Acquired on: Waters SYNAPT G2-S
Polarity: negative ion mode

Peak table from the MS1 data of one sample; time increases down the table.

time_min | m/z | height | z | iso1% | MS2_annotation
6.90 | 499.291 | 2.9e3 | - | - |
6.90 | 313.165 | 2.0e3 | - | - |
6.98 | 511.290 | 1.1e5 | - | - |
6.98 | 367.158 | 9.2e4 | - | - |
6.98 | 417.212 | 3.6e4 | 1 | 21 |
6.98 | 624.336 | 2.2e4 | - | - |
6.98 | 345.155 | 2.2e4 | 1 | 19 |
6.98 | 343.176 | 8.3e3 | 1 | 21 |
6.98 | 439.195 | 7.3e3 | 1 | 19 |
6.98 | 413.142 | 6.1e3 | 1 | 13 |
6.98 | 463.233 | 6.0e3 | 1 | 25 |
6.98 | 464.300 | 5.9e3 | - | - |
6.98 | 392.116 | 5.5e3 | 1 | 20 |
6.98 | 280.622 | 4.4e3 | 2 | 35 |
6.98 | 497.275 | 4.4e3 | 1 | 29 |
6.98 | 251.128 | 4.1e3 | - | - |
6.98 | 441.211 | 2.9e3 | 1 | 22 |
6.98 | 226.145 | 2.1e3 | - | - |
6.98 | 443.227 | 1.5e3 | - | - |
6.98 | 517.301 | 1.4e3 | - | - |
6.98 | 299.186 | 1.3e3 | - | - |
6.98 | 483.220 | 1.2e3 | - | - |
7.04 | 528.262 | 5.4e4 | 1 | 28 | C26H42NO8S-
7.04 | 345.191 | 1.0e4 | 1 | 16 |
7.04 | 469.226 | 8.5e3 | - | - |
7.04 | 193.035 | 7.0e3 | - | - |
7.04 | 229.145 | 4.9e3 | - | - |
7.04 | 287.611 | 4.3e3 | 2 | 38 |
7.04 | 461.238 | 4.0e3 | 1 | 31 |
7.04 | 627.373 | 3.4e3 | 1 | 40 |
7.04 | 551.246 | 2.8e3 | - | - |
7.04 | 295.120 | 2.4e3 | - | - |
7.04 | 288.618 | 1.7e3 | - | - |
7.04 | 471.224 | 1.6e3 | - | - |
7.04 | 493.207 | 1.2e3 | - | - |
7.04 | 365.166 | 1.2e3 | - | - |
7.12 | 465.248 | 1.7e5 | 1 | 23 | C25H37O8-
7.12 | 413.217 | 5.8e4 | 1 | 21 |
7.12 | 481.204 | 6.4e3 | 1 | 27 |
7.12 | 333.191 | 5.7e3 | 1 | 19 |
7.12 | 534.235 | 5.0e3 | 1 | 28 |
7.12 | 431.227 | 4.9e3 | 1 | 28 |
7.12 | 455.228 | 2.4e3 | 1 | 27 |
7.12 | 241.144 | 2.0e3 | - | - |
7.12 | 457.168 | 1.6e3 | - | - |
7.12 | 253.144 | 1.6e3 | - | - |
7.12 | 238.077 | 1.5e3 | 2 | 31 |
7.12 | 285.170 | 1.4e3 | - | - |
7.12 | 245.066 | 1.2e3 | - | - |
7.18 | 378.100 | 6.4e4 | - | - | C18H20NO6S-
7.18 | 439.158 | 2.6e3 | - | - |
7.18 | 477.257 | 1.3e3 | - | - |
7.18 | 444.273 | 1.2e3 | - | - |
7.23 | 369.173 | 1.6e5 | 1 | 18 |
7.23 | 448.305 | 1.6e5 | - | - |
7.23 | 471.240 | 3.0e4 | - | - |
7.23 | 516.291 | 1.9e4 | 1 | 34 |
7.23 | 463.253 | 3.1e3 | - | - |
7.23 | 607.347 | 2.7e3 | - | - |
7.23 | 357.191 | 1.8e3 | - | - |
7.31 | 446.290 | 4.0e5 | - | - | C26H40NO5-
7.31 | 515.281 | 1.3e4 | - | - |
7.31 | 183.139 | 7.6e3 | - | - |
7.31 | 510.251 | 7.5e3 | - | - |
7.31 | 489.268 | 5.5e3 | 1 | 21 |
7.31 | 419.228 | 4.0e3 | 1 | 27 |
7.31 | 467.263 | 3.1e3 | - | - |
7.31 | 491.285 | 2.8e3 | - | - |
7.37 | 567.315 | 1.4e4 | 1 | 29 |
7.37 | 224.062 | 4.9e3 | 2 | 26 |
7.37 | 431.227 | 4.1e3 | - | - |
7.37 | 255.159 | 3.2e3 | 1 | 15 |
7.37 | 359.170 | 2.9e3 | - | - |
7.37 | 427.158 | 1.8e3 | - | - |
7.45 | 243.159 | 3.2e3 | - | - |
7.45 | 347.206 | 2.1e3 | - | - |
7.45 | 471.257 | 1.5e3 | - | - |
7.45 | 459.257 | 1.4e3 | - | - |
7.51 | 413.217 | 2.9e4 | - | - |
7.51 | 512.267 | 2.5e4 | 1 | 31 | C26H43NO7S [M-H]-
7.51 | 395.206 | 1.4e4 | 1 | 22 |
7.51 | 453.211 | 5.6e3 | - | - |
7.51 | 463.194 | 2.6e3 | - | - |
7.51 | 495.257 | 2.2e3 | - | - |
7.51 | 535.252 | 1.2e3 | - | - |
7.59 | 453.176 | 2.3e3 | - | - |
7.59 | 277.143 | 2.2e3 | - | - |
7.59 | 369.173 | 1.2e3 | - | - |
7.65 | 397.222 | 9.2e3 | 1 | 21 |
7.65 | 445.243 | 2.6e3 | - | - |
7.65 | 373.187 | 2.3e3 | - | - |
7.65 | 465.209 | 1.4e3 | - | - |
7.70 | 223.134 | 1.3e4 | - | - |
7.78 | 325.184 | 4.9e4 | 1 | 19 | C18H29O3S-
7.78 | 315.254 | 3.1e3 | - | - |
7.84 | 293.179 | 7.2e3 | 1 | 19 |
7.84 | 393.171 | 2.3e3 | 1 | 25 |
7.92 | 288.619 | 3.9e3 | 2 | 30 |
7.98 | 397.222 | 1.6e4 | - | - |
7.98 | 411.203 | 2.6e3 | - | - |
8.77 | 265.148 | 2.5e3 | - | - |
8.77 | 371.243 | 2.2e3 | - | - |
8.77 | 315.254 | 1.7e3 | - | - |
8.77 | 343.249 | 1.2e3 | - | - |
9.04 | 264.160 | 1.7e3 | - | - |
9.10 | 297.243 | 1.3e3 | - | - |
9.18 | 299.258 | 1.6e4 | 1 | 20 |
9.18 | 367.245 | 2.7e3 | - | - |
9.32 | 339.200 | 2.3e4 | 1 | 22 |
9.51 | 116.929 | 2.1e4 | - | - |
9.51 | 117.929 | 2.7e3 | - | - |
9.51 | 194.906 | 2.1e3 | - | - |
9.51 | 307.195 | 1.7e3 | 1 | 28 |
9.57 | 271.228 | 2.3e3 | - | - |
9.57 | 342.872 | 1.6e3 | - | - |
9.57 | 206.898 | 1.3e3 | - | - |
9.71 | 102.957 | 1.6e3 | - | - |
9.79 | 238.836 | 2.3e3 | - | - |
9.79 | 274.885 | 2.1e3 | - | - |
9.79 | 431.192 | 1.6e3 | - | - |
9.85 | 341.142 | 5.2e3 | - | - |
9.85 | 337.205 | 1.4e3 | 1 | 28 |
9.93 | 100.934 | 7.3e3 | - | - |
9.99 | 200.859 | 2.2e3 | - | - |
10.04 | 178.051 | 1.2e3 | - | - |
10.12 | 355.157 | 1.1e5 | - | - |
10.12 | 128.929 | 1.2e3 | - | - |
10.26 | 144.923 | 4.6e3 | - | - |
10.32 | 265.147 | 2.1e4 | 1 | 13 |
10.40 | 297.152 | 1.1e4 | 1 | 17 |
10.73 | 383.189 | 4.0e4 | - | - |
10.73 | 409.310 | 1.5e3 | - | - |
12.32 | 321.173 | 1.5e3 | 1 | 21 |
12.59 | 136.892 | 1.4e3 | - | - |
12.85 | 311.168 | 3.7e4 | 1 | 19 | C17H27O3S-
12.93 | 309.174 | 3.0e3 | 1 | 20 |
12.93 | 379.155 | 2.7e3 | 1 | 26 |
13.12 | 134.895 | 3.4e3 | - | - |
13.20 | 313.165 | 2.0e3 | - | - |
13.20 | 280.908 | 1.3e3 | - | - |
13.26 | 332.921 | 8.3e3 | 1 | 8 |
13.26 | 400.908 | 7.4e3 | 1 | 9 |
13.26 | 772.791 | 6.0e3 | 1 | 19 |
13.26 | 840.779 | 5.8e3 | 1 | 21 |
13.26 | 552.856 | 5.8e3 | 1 | 9 |
13.26 | 484.870 | 5.3e3 | - | - |
13.26 | 264.934 | 5.2e3 | 1 | 7 |
13.26 | 704.804 | 5.0e3 | 1 | 9 |
13.26 | 788.765 | 3.9e3 | 1 | 19 |
13.26 | 416.882 | 3.9e3 | - | - |
13.26 | 636.818 | 3.7e3 | - | - |
13.26 | 568.830 | 3.2e3 | 1 | 14 |
13.26 | 720.778 | 2.7e3 | - | - |
13.26 | 348.895 | 2.3e3 | - | - |
13.26 | 500.843 | 2.2e3 | - | - |
13.26 | 804.739 | 2.1e3 | - | - |
13.26 | 652.792 | 2.0e3 | 1 | 14 |
13.26 | 762.762 | 1.3e3 | - | - |
13.26 | 196.947 | 1.2e3 | - | - |
13.32 | 248.960 | 2.7e4 | - | - |
13.32 | 112.986 | 2.6e4 | - | - |
13.32 | 316.947 | 1.9e4 | 1 | 5 |
13.32 | 180.973 | 9.9e3 | 1 | 5 |
13.32 | 384.935 | 9.6e3 | 1 | 8 |
13.32 | 468.896 | 8.7e3 | 1 | 9 |
13.32 | 536.883 | 7.3e3 | 1 | 9 |
13.32 | 452.922 | 6.8e3 | - | - |
13.32 | 620.843 | 6.4e3 | 1 | 12 |
13.32 | 756.818 | 6.1e3 | 1 | 13 |
13.32 | 604.869 | 6.0e3 | 1 | 10 |
13.32 | 688.831 | 5.8e3 | - | - |
13.32 | 824.804 | 4.7e3 | 1 | 12 |
13.32 | 520.909 | 3.9e3 | - | - |
13.32 | 672.858 | 3.7e3 | - | - |
13.32 | 588.896 | 3.2e3 | - | - |
13.32 | 740.844 | 3.1e3 | - | - |
13.32 | 808.831 | 2.1e3 | - | - |
13.32 | 238.931 | 1.7e3 | - | - |
13.32 | 814.775 | 1.6e3 | - | - |
13.32 | 830.749 | 1.4e3 | 1 | 26 |
13.32 | 306.918 | 1.3e3 | - | - |
13.32 | 656.884 | 1.3e3 | - | - |
13.32 | 746.791 | 1.3e3 | - | - |
13.32 | 610.815 | 1.2e3 | - | - |
13.40 | 394.888 | 1.5e3 | - | - |
13.46 | 174.956 | 2.2e4 | - | - |
13.46 | 325.184 | 3.0e3 | 1 | 23 |
13.46 | 190.928 | 2.7e3 | - | - |
13.46 | 134.866 | 1.8e3 | - | - |
13.46 | 194.905 | 1.8e3 | - | - |
13.46 | 132.868 | 1.7e3 | - | - |
13.46 | 102.949 | 1.7e3 | - | - |
13.46 | 157.931 | 1.3e3 | - | - |
13.53 | 116.929 | 3.5e4 | - | - |
13.53 | 117.929 | 3.4e3 | - | - |
13.53 | 288.619 | 2.0e3 | - | - |
13.53 | 200.881 | 1.9e3 | - | - |
13.53 | 268.868 | 1.7e3 | - | - |
13.53 | 150.915 | 1.4e3 | - | - |
13.53 | 280.621 | 1.2e3 | - | - |
13.59 | 224.062 | 1.4e3 | - | - |
13.59 | 168.989 | 1.3e3 | - | - |
13.73 | 101.941 | 5.1e3 | - | - |
13.73 | 195.913 | 4.6e3 | 1 | 10 |
13.73 | 146.937 | 2.1e3 | - | - |
13.73 | 307.855 | 1.3e3 | - | - |
13.79 | 145.931 | 1.7e4 | - | - |
13.79 | 235.926 | 8.4e3 | 1 | 8 |
13.79 | 352.852 | 6.0e3 | 1 | 10 |
13.79 | 151.923 | 3.7e3 | - | - |
13.79 | 420.839 | 3.6e3 | 1 | 11 |
13.79 | 262.857 | 1.9e3 | - | - |
13.79 | 488.827 | 1.2e3 | 1 | 26 |
13.86 | 356.829 | 2.8e3 | 1 | 17 |
13.86 | 424.816 | 2.4e3 | 1 | 18 |
13.86 | 207.931 | 2.2e3 | - | - |
14.00 | 289.885 | 2.7e3 | 1 | 14 |
